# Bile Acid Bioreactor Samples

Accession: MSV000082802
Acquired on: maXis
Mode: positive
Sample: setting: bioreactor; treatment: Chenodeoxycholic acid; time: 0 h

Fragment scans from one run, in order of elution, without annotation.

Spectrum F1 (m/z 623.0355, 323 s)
331.9538 : 15, 393.9706 : 23, 415.9713 : 13, 455.9878 : 20, 475.9953 : 15, 477.9907 : 41, 540.0073 : 100, 541.0122 : 14, 558.0162 : 29, 623.0325 : 97

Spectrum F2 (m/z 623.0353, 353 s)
393.9715 : 17, 413.9752 : 13, 415.9727 : 11, 455.9864 : 15, 475.9941 : 21, 477.9895 : 40, 540.0063 : 100, 541.0109 : 10, 558.0179 : 31, 623.0317 : 93

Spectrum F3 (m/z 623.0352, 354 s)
331.9532 : 13, 393.9703 : 21, 413.9757 : 14, 415.9724 : 16, 455.9852 : 20, 475.9957 : 17, 477.9900 : 40, 540.0069 : 90, 558.0157 : 34, 623.0316 : 100

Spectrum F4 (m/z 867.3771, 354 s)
453.1665 : 100, 454.1678 : 27, 455.1674 : 15

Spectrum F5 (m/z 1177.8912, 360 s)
357.2784 : 100, 358.2818 : 25, 375.2888 : 37, 376.2921 : 10, 393.2992 : 6, 785.5916 : 17, 786.5961 : 8

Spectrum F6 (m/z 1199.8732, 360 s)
415.2807 : 100, 416.2841 : 26, 433.2918 : 28, 434.2953 : 7, 807.5745 : 19, 808.5795 : 11

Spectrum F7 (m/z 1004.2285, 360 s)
357.2788 : 77, 358.2837 : 25, 359.2887 : 8, 415.2823 : 100, 416.2888 : 28, 433.2906 : 22, 611.4274 : 29, 611.9324 : 11, 807.5777 : 20, 808.5985 : 13

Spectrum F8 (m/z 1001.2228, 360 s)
357.2795 : 100, 358.2784 : 20, 415.2801 : 76, 416.2840 : 15, 433.2890 : 31, 611.4291 : 18, 611.9245 : 18, 806.5330 : 15, 807.5744 : 24, 808.5728 : 13

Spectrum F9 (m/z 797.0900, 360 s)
235.1652 : 7, 357.2785 : 100, 358.2792 : 28, 360.2928 : 7, 375.2838 : 23, 397.2749 : 10, 415.2827 : 69, 416.2860 : 28, 417.2698 : 6, 433.2941 : 24

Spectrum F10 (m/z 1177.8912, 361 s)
357.2780 : 100, 358.2813 : 19, 359.2873 : 5, 375.2886 : 28, 376.2918 : 9, 785.5854 : 7, 786.5983 : 4

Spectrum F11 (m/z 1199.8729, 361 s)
415.2809 : 100, 416.2863 : 26, 433.2906 : 33, 434.2975 : 6, 807.5645 : 14, 808.5786 : 6, 809.5766 : 4

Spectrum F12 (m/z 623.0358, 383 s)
331.9551 : 9, 393.9720 : 23, 413.9769 : 12, 415.9727 : 12, 455.9876 : 16, 475.9964 : 20, 477.9903 : 35, 540.0065 : 100, 558.0167 : 35, 623.0338 : 97
